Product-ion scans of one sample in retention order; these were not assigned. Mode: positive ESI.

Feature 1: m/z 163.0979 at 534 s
# above 60% of base peak
163.0977; 122.0714; 81.0452; 54.0345
# 25-60%
136.0869
# 5-25%
140.0819; 123.0798; 121.0760; 121.0636; 113.9638; 95.0608
# below 5%
146.0711; 120.0558; 97.0763; 82.0529; 68.0501

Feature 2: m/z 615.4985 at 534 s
# above 60% of base peak
147.1166; 95.0858; 89.0601; 81.0703
# 25-60%
259.2054; 161.1322; 135.1168; 133.1010; 133.0861; 121.1014; 119.0857; 109.1014; 107.0858; 105.0701; 93.0703; 83.0859; 69.0704; 67.0548

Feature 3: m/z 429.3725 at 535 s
# above 60% of base peak
165.0910
# 5-25%
205.1229; 191.1065; 177.0913; 175.1120; 166.0946; 164.0835; 163.1116; 149.0961; 109.1017; 97.1015; 95.0861; 85.1018; 83.0861; 81.0704; 71.0861; 69.0704; 57.0706

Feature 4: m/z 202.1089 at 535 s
# above 60% of base peak
161.0822
# 5-25%
202.1087; 179.0926; 162.0885; 134.0715; 120.0559; 93.0452
# below 5%
175.0979; 121.0643; 119.0606; 79.0296

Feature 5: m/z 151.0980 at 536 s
# above 60% of base peak
151.0977; 111.0795
# 25-60%
110.0717
# 5-25%
134.0713; 124.0871; 110.0835; 109.0765; 84.0562; 83.0609; 69.0454; 68.0501; 67.0297
# below 5%
123.0919; 122.0713; 97.0765; 95.0608; 93.0451; 82.0657

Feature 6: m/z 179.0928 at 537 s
# above 60% of base peak
137.0823
# 25-60%
95.0609; 56.0139
# 5-25%
179.0934; 162.1026; 161.0822; 138.1025; 136.0870; 120.0558; 110.0718; 97.0766; 97.0401; 68.0501
# below 5%
137.1069; 112.0872; 111.0922; 109.0764; 96.0561

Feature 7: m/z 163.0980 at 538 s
# above 60% of base peak
163.0980; 122.0716; 81.0454; 54.0347
# 25-60%
136.0872
# 5-25%
146.0715; 140.0820; 123.0803; 121.0765; 121.0639; 113.9640; 95.0609
# below 5%
120.0562; 97.0765; 82.0533; 80.0376

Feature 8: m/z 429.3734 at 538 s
# above 60% of base peak
165.0915
# 25-60%
71.0863; 57.0708
# 5-25%
205.1231; 191.1070; 177.0913; 175.1124; 163.1122; 149.0965; 133.1018; 109.1018; 107.0862; 97.1019; 95.0862; 85.1019; 83.0864; 81.0707; 69.0707

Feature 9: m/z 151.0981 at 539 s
# above 60% of base peak
151.0979; 111.0796
# 25-60%
110.0718
# 5-25%
134.0715; 124.0873; 110.0836; 109.0767; 84.0563; 83.0610; 82.0658; 69.0455; 68.0502; 67.0298
# below 5%
135.0920; 123.0922; 122.0717; 97.0765; 95.0609

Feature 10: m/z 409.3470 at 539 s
# above 60% of base peak
409.3468; 83.0861; 81.0705
# 25-60%
69.0706
# 5-25%
157.1012; 147.1169; 123.1169; 123.0805; 121.1015; 111.0808; 109.1017; 107.0861; 107.0497; 97.1017; 95.0860; 71.0863; 57.0707; 55.0550

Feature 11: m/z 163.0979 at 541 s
# above 60% of base peak
163.0981; 122.0717; 81.0454; 54.0347
# 25-60%
136.0872
# 5-25%
146.0715; 123.0794; 121.0764; 121.0644; 113.9642; 95.0610
# below 5%
140.0824; 97.0765; 80.0377; 68.0503

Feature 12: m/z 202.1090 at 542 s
# above 60% of base peak
161.0822
# 5-25%
202.1087; 179.0926; 120.0559; 93.0451
# below 5%
175.0978; 162.0889; 134.0711; 121.0643; 119.0609; 79.0296

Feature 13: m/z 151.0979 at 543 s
# above 60% of base peak
151.0976; 111.0794
# 25-60%
110.0716
# 5-25%
134.0712; 124.0870; 110.0834; 109.0765; 84.0561; 83.0608; 69.0453; 68.0501; 67.0297
# below 5%
135.0917; 123.0917; 122.0713; 107.0607; 97.0764; 82.0657

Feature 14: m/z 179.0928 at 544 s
# above 60% of base peak
137.0822
# 25-60%
95.0608; 56.0138
# 5-25%
179.0930; 162.1027; 161.0821; 138.1025; 136.0871; 120.0559; 111.0919; 110.0716; 97.0765; 97.0400; 96.0561; 68.0501
# below 5%
137.1054; 112.0871; 109.0766

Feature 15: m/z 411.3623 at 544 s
# above 60% of base peak
411.3621; 81.0705
# 5-25%
157.1015; 149.1328; 147.1171; 145.1013; 135.1173; 133.1021; 109.1015; 107.0859; 107.0493; 95.0861; 85.1016; 83.0861; 71.0861; 69.0705; 67.0549; 57.0706

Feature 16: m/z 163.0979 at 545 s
# above 60% of base peak
163.0978; 122.0715; 81.0452; 54.0346
# 25-60%
136.0869
# 5-25%
140.0817; 123.0800; 121.0761; 121.0638; 113.9640; 97.0765; 95.0608
# below 5%
146.0711; 120.0557; 82.0531; 80.0373; 68.0501

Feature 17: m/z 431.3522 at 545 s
# above 60% of base peak
167.0703
# 25-60%
151.0753; 71.0861; 57.0706
# 5-25%
207.1018; 203.1069; 193.0860; 189.0910; 179.0703; 177.0909; 165.0909; 165.0546; 109.1014; 95.0859; 85.1016; 83.0859; 81.0704; 69.0705

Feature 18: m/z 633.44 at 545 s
# above 60% of base peak
601.4084; 600.4050
# 5-25%
602.4116; 439.3758; 438.3729

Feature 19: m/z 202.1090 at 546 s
# above 60% of base peak
161.0822
# 5-25%
202.1090; 179.0928; 162.0892; 134.0716; 120.0559; 93.0452
# below 5%
175.0978; 121.0639; 79.0296

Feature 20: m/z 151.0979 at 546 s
# above 60% of base peak
151.0976; 111.0794
# 25-60%
110.0716
# 5-25%
134.0713; 124.0871; 110.0836; 109.0765; 84.0561; 83.0609; 82.0657; 69.0454; 68.0501; 67.0297
# below 5%
123.0919; 97.0764; 95.0607; 93.0451; 68.0332

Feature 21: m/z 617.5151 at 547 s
# above 60% of base peak
95.0859; 81.0704
# 25-60%
149.1324; 145.1012; 135.1167; 123.1170; 121.1013; 119.0858; 109.1014; 107.0857; 93.0702; 83.0860; 79.0546; 69.0705; 67.0549; 57.0707; 55.0551
# 5-25%
133.1013

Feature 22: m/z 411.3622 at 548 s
# above 60% of base peak
411.3620; 81.0704
# 5-25%
157.1012; 135.1168; 109.1014; 107.0858; 107.0494; 95.0859; 93.0703; 85.1016; 83.0860; 71.0861; 69.0705; 57.0706
# below 5%
163.1479; 145.1011; 121.1013; 97.1016

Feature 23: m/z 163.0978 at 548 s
# above 60% of base peak
163.0977; 122.0715; 81.0452; 54.0346
# 25-60%
136.0869
# 5-25%
123.0790; 121.0763; 121.0637; 113.9640; 97.0764; 95.0607
# below 5%
146.0713; 140.0818; 120.0561; 82.0532; 80.0374; 72.9378; 64.0180

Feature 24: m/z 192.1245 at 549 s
# above 60% of base peak
192.1243
# 25-60%
175.0978; 151.0981; 150.1028; 149.0821; 110.0716; 109.0764
# 5-25%
152.1059; 148.0870; 136.0868; 134.0714; 124.0872; 112.0876; 111.0799; 97.0765; 95.0609; 83.0609; 81.0452

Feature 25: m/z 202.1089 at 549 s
# above 60% of base peak
161.0822
# 5-25%
202.1087; 179.0927; 120.0558; 79.0297
# below 5%
162.0889; 134.0713; 121.0643; 119.0605; 93.0451

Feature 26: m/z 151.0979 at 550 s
# above 60% of base peak
151.0977; 111.0794
# 25-60%
110.0717
# 5-25%
134.0713; 124.0871; 110.0835; 109.0765; 84.0561; 83.0609; 82.0657; 69.0453; 68.0501; 67.0297
# below 5%
123.0920; 122.0714; 97.0764; 95.0608; 68.0332

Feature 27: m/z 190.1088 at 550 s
# above 60% of base peak
190.1081; 149.0820; 148.0868
# 25-60%
150.0903; 108.0562; 107.0606; 80.0500
# 5-25%
173.0819; 167.0073; 163.0976; 124.0870; 122.0715; 111.0794; 110.0716; 109.0763; 81.0451; 67.0297; 66.0344

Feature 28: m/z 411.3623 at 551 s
# above 60% of base peak
411.3625; 81.0705
# 25-60%
95.0861
# 5-25%
175.1122; 157.1006; 135.1170; 123.1171; 121.1011; 109.1017; 107.0859; 107.0494; 105.0702; 93.0704; 83.0861; 71.0863; 69.0706; 57.0706; 55.0550

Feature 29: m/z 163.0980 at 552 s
# above 60% of base peak
163.0977; 122.0715; 81.0452; 54.0346
# 25-60%
136.0869
# 5-25%
140.0818; 123.0800; 121.0763; 121.0641; 113.9639; 95.0608
# below 5%
146.0712; 120.0559; 107.0606; 97.0764; 82.0532; 80.0373; 72.9377

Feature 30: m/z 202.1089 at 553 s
# above 60% of base peak
161.0822
# 5-25%
202.1087; 179.0925; 162.0890; 120.0558; 93.0451; 79.0297
# below 5%
175.0974; 134.0716; 121.0642; 119.0606; 64.0718

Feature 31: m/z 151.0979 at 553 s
# above 60% of base peak
151.0976; 111.0794
# 25-60%
110.0716
# 5-25%
134.0713; 124.0871; 109.0765; 84.0562; 83.0609; 69.0453; 68.0501; 67.0297
# below 5%
123.0919; 122.0715; 107.0608; 97.0764; 95.0607; 82.0656; 68.0331

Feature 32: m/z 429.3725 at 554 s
# above 60% of base peak
165.0909
# 5-25%
311.2941; 219.1378; 205.1221; 191.1066; 177.0909; 166.0948; 164.0833; 163.1115; 149.0955; 109.1015; 95.0858; 85.1015; 81.0705; 71.0860; 57.0706
# below 5%
187.1122; 69.0704

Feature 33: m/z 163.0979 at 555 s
# above 60% of base peak
163.0979; 122.0716; 81.0453; 54.0346
# 25-60%
136.0870
# 5-25%
140.0818; 123.0801; 121.0764; 121.0637; 113.9641; 97.0766; 95.0609
# below 5%
146.0714; 131.9745; 82.0532; 80.0375; 72.9377

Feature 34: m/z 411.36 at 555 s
# above 60% of base peak
411.3620; 83.0860; 81.0704
# 25-60%
109.0652; 97.0653; 95.0859; 69.0705; 57.0706
# 5-25%
157.1012; 135.1169; 121.1014; 121.0653; 109.1015; 107.0859; 97.1014; 93.0705; 71.0863; 55.0550

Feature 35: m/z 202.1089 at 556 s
# above 60% of base peak
161.0821
# 5-25%
202.1084; 179.0927; 162.0882; 120.0558; 79.0296
# below 5%
175.0977; 134.0713; 121.0640; 119.0609; 93.0450

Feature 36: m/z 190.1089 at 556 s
# above 60% of base peak
190.1078; 149.0819; 148.0868
# 25-60%
150.0902; 108.0562; 107.0607
# 5-25%
173.0822; 163.0974; 147.0665; 124.0870; 122.0716; 111.0794; 110.0718; 109.0763; 83.0609; 80.0501; 67.0297; 66.0345

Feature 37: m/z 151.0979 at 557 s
# above 60% of base peak
151.0977; 111.0794
# 25-60%
110.0717
# 5-25%
134.0712; 124.0871; 109.0765; 84.0561; 83.0609; 69.0453; 68.0501; 67.0297
# below 5%
135.0918; 123.0918; 122.0716; 97.0763; 95.0607; 82.0657; 68.0331

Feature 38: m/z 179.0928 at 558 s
# above 60% of base peak
137.0821
# 25-60%
97.0400; 95.0608; 56.0138
# 5-25%
179.0929; 162.1023; 161.0820; 138.1023; 136.0868; 120.0557; 110.0715; 97.0764; 68.0500
# below 5%
137.1072; 121.0764; 112.0870; 111.0917; 96.0560

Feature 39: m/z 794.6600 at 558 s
# above 60% of base peak
794.6608
# below 5%
511.5848; 510.3849; 509.3798; 421.7897; 188.1049; 121.1010; 112.0870; 105.0700; 101.0712; 95.0859; 87.0924; 85.0765; 81.0704; 57.0704

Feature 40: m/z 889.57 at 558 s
# above 60% of base peak
532.2423
# 25-60%
592.2642; 560.2372; 559.2343; 550.2531; 533.2457; 531.2391; 516.2475; 504.2479; 486.2377
# 5-25%
610.2726; 591.2598; 561.2410; 549.2464; 522.2618; 515.2429; 503.2433; 485.2321

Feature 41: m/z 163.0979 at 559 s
# above 60% of base peak
163.0978; 122.0715; 81.0453; 54.0346
# 25-60%
136.0870
# 5-25%
146.0713; 140.0820; 123.0801; 121.0763; 121.0641; 113.9640; 95.0608; 72.9378
# below 5%
131.9745; 97.0764; 82.0532; 80.0375; 68.0500

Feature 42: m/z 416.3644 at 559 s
# above 60% of base peak
151.0755
# 25-60%
191.1068; 150.0677
# 5-25%
416.3655; 177.0910; 152.0808
# below 5%
205.1229; 163.0757; 71.0862; 57.0706

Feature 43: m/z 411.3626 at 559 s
# above 60% of base peak
411.3622; 95.0859; 81.0704
# 25-60%
135.1171; 133.1012; 121.1014; 109.1014; 107.0860; 105.0702; 93.0705; 69.0706; 64.0622
# 5-25%
177.1642; 149.1326; 147.1169; 123.1169; 83.0862; 71.0862

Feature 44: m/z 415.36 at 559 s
# above 60% of base peak
151.0754
# 5-25%
205.1222; 191.1067; 177.0910; 152.0833; 150.0676; 57.0706
# below 5%
163.0754; 135.0808; 71.0862

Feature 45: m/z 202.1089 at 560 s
# above 60% of base peak
161.0822
# 5-25%
202.1088; 134.0715; 120.0558
# below 5%
179.0929; 175.0981; 162.0883; 121.0642; 119.0606; 93.0452; 79.0297

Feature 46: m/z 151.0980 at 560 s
# above 60% of base peak
151.0977; 111.0794
# 25-60%
110.0716
# 5-25%
134.0713; 124.0871; 110.0834; 109.0764; 84.0562; 83.0609; 82.0657; 69.0453; 68.0501; 67.0297
# below 5%
135.0917; 123.0919; 97.0764; 95.0608; 68.0330

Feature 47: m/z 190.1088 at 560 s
# above 60% of base peak
190.1084; 149.0820; 148.0869
# 25-60%
150.0904; 107.0607; 80.0499; 67.0297
# 5-25%
173.0822; 163.0980; 147.0665; 124.0873; 122.0716; 110.0715; 109.0764; 108.0560; 95.0608; 81.0453; 66.0345

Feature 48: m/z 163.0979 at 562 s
# above 60% of base peak
163.0978; 122.0715; 54.0346
# 25-60%
136.0870; 81.0453
# 5-25%
146.0712; 123.0801; 121.0763; 121.0637; 113.9639; 97.0764; 95.0608; 72.9377
# below 5%
140.0820; 131.9742; 120.0558; 80.0374; 56.0501

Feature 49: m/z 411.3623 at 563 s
# above 60% of base peak
109.0651; 97.0652; 95.0860
# 25-60%
411.3620; 177.1641; 135.1169; 121.1014; 109.1015; 107.0859; 83.0860; 81.0704; 69.0705
# 5-25%
149.1326; 147.1168; 133.1013; 123.1172; 97.1017; 64.0366

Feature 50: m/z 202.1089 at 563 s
# above 60% of base peak
161.0822
# 5-25%
202.1086; 179.0926; 162.0889; 134.0714; 121.0640; 120.0558; 93.0452; 79.0296
# below 5%
175.0977; 95.0608

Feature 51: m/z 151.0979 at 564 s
# above 60% of base peak
151.0976; 111.0794
# 25-60%
110.0716
# 5-25%
134.0712; 124.0870; 109.0764; 84.0561; 83.0608; 69.0453; 68.0501; 67.0297
# below 5%
135.0918; 122.0715; 107.0606; 97.0763; 95.0607; 82.0656; 68.0331

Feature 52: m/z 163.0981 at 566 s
# above 60% of base peak
163.0980; 122.0717; 81.0454; 54.0347
# 25-60%
136.0871
# 5-25%
146.0715; 123.0801; 121.0764; 121.0643; 113.9641; 107.0860; 95.0609; 64.0303
# below 5%
140.0824; 121.1017; 97.0766; 82.0532; 80.0376

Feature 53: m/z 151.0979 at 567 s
# above 60% of base peak
151.0978; 111.0795
# 25-60%
110.0717
# 5-25%
134.0714; 124.0872; 110.0835; 109.0765; 95.0860; 84.0561; 83.0609; 68.0501; 67.0298
# below 5%
109.1014; 95.0608; 82.0657; 81.0704; 69.0454; 68.0331

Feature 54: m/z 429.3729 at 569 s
# above 60% of base peak
165.0913
# 5-25%
311.2945; 205.1226; 191.1070; 177.0913; 175.1121; 164.0834; 163.1119; 149.0963; 95.0861; 85.1018; 81.0704; 71.0863; 57.0707
# below 5%
219.1386; 166.0948; 109.1016; 69.0706

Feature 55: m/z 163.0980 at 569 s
# above 60% of base peak
163.0979; 122.0716; 54.0346
# 25-60%
136.0871; 81.0453
# 5-25%
146.0713; 123.0793; 121.0764; 121.0641; 113.9641; 107.0859; 97.0765; 95.0609
# below 5%
131.9744; 121.1014; 82.0532; 80.0376; 72.9378

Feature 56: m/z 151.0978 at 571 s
# above 60% of base peak
151.0976; 111.0794
# 25-60%
110.0716
# 5-25%
134.0712; 124.0870; 110.0834; 109.0764; 84.0561; 83.0608; 69.0453; 68.0501; 67.0297
# below 5%
135.0917; 97.0762; 95.0859; 95.0606; 82.0656; 68.0331

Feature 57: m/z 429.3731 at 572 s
# above 60% of base peak
165.0911
# 5-25%
219.1380; 205.1223; 191.1067; 177.0911; 175.1118; 163.1118; 149.0961; 95.0859; 85.1017; 81.0705; 71.0862; 57.0706
# below 5%
166.0944; 164.0832; 109.1015; 69.0705; 64.0799

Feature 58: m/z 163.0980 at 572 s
# above 60% of base peak
163.0980; 122.0717; 81.0453; 54.0346
# 25-60%
136.0871
# 5-25%
146.0714; 140.0821; 123.0804; 121.0763; 121.0643; 113.9641; 107.0859; 95.0609
# below 5%
131.9745; 97.0766; 82.0532; 80.0376; 72.9377

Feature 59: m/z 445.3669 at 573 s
# above 60% of base peak
139.0752; 83.0859; 71.0860; 69.0704; 57.0705
# 25-60%
417.3727; 165.0907; 151.0751; 137.0595; 111.1168; 109.1014; 107.0857; 97.1014; 95.0858; 93.0701; 85.1015; 81.0702
# 5-25%
121.1013

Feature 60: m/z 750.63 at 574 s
# above 60% of base peak
750.6323
# below 5%
465.3578; 121.1014; 112.0874; 109.1014; 101.0713; 99.0920; 95.0860; 87.0921; 85.0765; 81.0705; 74.0970; 65.9893; 59.0611; 58.0659

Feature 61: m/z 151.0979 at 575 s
# above 60% of base peak
151.0977; 111.0794
# 25-60%
110.0717
# 5-25%
134.0713; 124.0871; 110.0835; 109.0765; 84.0561; 83.0609; 69.0454; 68.0501; 67.0297
# below 5%
135.0919; 122.0717; 97.0766; 95.0609; 82.0657; 68.0331

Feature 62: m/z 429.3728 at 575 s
# above 60% of base peak
165.0908
# 5-25%
219.1376; 205.1222; 191.1063; 177.0908; 164.0831; 163.1116; 149.0959; 95.0860; 85.1015; 71.0861; 64.0813; 57.0705
# below 5%
175.1116; 166.0942; 109.1017; 81.0703; 69.0706

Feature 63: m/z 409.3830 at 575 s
# above 60% of base peak
137.1324; 95.0858; 81.0703
# 25-60%
123.1168; 109.1013
# 5-25%
215.1795; 163.1479; 161.1325; 149.1323; 147.1168; 135.1168; 133.1013; 121.1013; 107.0857; 93.0701; 83.0859; 69.0705; 64.0818

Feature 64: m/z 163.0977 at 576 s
# above 60% of base peak
163.0977; 122.0715; 81.0452; 54.0346
# 25-60%
136.0869
# 5-25%
146.0711; 140.0818; 131.9743; 123.0801; 121.0762; 121.0641; 113.9639; 95.0607; 72.9377
# below 5%
107.0857; 97.0765; 82.0531; 80.0374

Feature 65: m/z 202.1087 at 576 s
# above 60% of base peak
161.0821
# 5-25%
202.1087; 134.0713; 120.0558; 93.0453; 79.0296
# below 5%
179.0928; 175.0976; 162.0878; 121.0638

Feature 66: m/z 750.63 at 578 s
# above 60% of base peak
750.6315
# below 5%
466.3605; 465.3561; 311.2950; 109.1015; 95.0861; 85.0765; 81.0703; 58.0658

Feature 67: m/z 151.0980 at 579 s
# above 60% of base peak
151.0978; 111.0795
# 25-60%
110.0717
# 5-25%
134.0714; 124.0871; 110.0835; 109.0765; 84.0562; 83.0610; 69.0454; 68.0502; 67.0298
# below 5%
135.0917; 123.0919; 107.0607; 97.0764; 82.0657; 68.0331

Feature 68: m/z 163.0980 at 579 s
# above 60% of base peak
163.0977; 122.0714; 81.0452; 54.0346
# 25-60%
136.0869
# 5-25%
123.0799; 121.0762; 121.0636; 113.9639; 97.0763; 95.0607; 72.9377
# below 5%
146.0711; 140.0817; 131.9743; 120.0559; 82.0530; 80.0375

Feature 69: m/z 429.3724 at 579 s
# above 60% of base peak
165.0910
# 5-25%
311.2945; 205.1221; 191.1068; 177.0907; 164.0832; 163.1114; 149.0961; 109.1014; 95.0858; 81.0704; 71.0861; 57.0706
# below 5%
175.1121; 166.0946; 97.1015; 85.1016; 69.0705

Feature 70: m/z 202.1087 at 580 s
# above 60% of base peak
161.0822
# 5-25%
202.1088; 179.0928; 134.0712; 120.0558; 93.0451
# below 5%
175.0978; 162.0896; 121.0644; 102.0920; 79.0296

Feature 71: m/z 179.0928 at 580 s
# above 60% of base peak
137.0822
# 25-60%
97.0400; 95.0608; 56.0138
# 5-25%
179.0930; 162.1024; 161.0822; 138.1022; 137.1057; 136.0869; 121.0764; 120.0558; 112.0874; 111.0920; 110.0716; 97.0765; 68.0501; 64.0814

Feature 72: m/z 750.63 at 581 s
# above 60% of base peak
750.6345
# below 5%
573.2879; 465.3555; 121.1019; 112.0873; 107.0860; 95.0861; 87.0925; 81.0705

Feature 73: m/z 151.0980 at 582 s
# above 60% of base peak
151.0977; 111.0794
# 25-60%
110.0716
# 5-25%
134.0714; 124.0871; 110.0833; 109.0765; 84.0562; 83.0609; 69.0454; 68.0501; 67.0297
# below 5%
135.0919; 107.0609; 97.0764; 95.0608; 82.0656; 64.0345

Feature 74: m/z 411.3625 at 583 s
# above 60% of base peak
83.0860
# 25-60%
411.3619; 109.0650; 97.0651; 81.0703; 69.0705; 55.0550
# 5-25%
97.1015; 95.0859; 71.0861; 57.0706
# below 5%
157.1012; 135.1170; 109.1015; 107.0857; 107.0495

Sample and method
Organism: Euphorbiaceae
Acquired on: Q-Exactive Plus
Preparation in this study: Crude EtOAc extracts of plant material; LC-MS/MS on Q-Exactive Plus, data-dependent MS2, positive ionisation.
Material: plant crude extract
Method: Q-Exactive Plus, ddMS2, positive mode
Setting: New Caledonia
Extract: ethyl acetate
Project: New Caledonian Euphorbiaceae part2
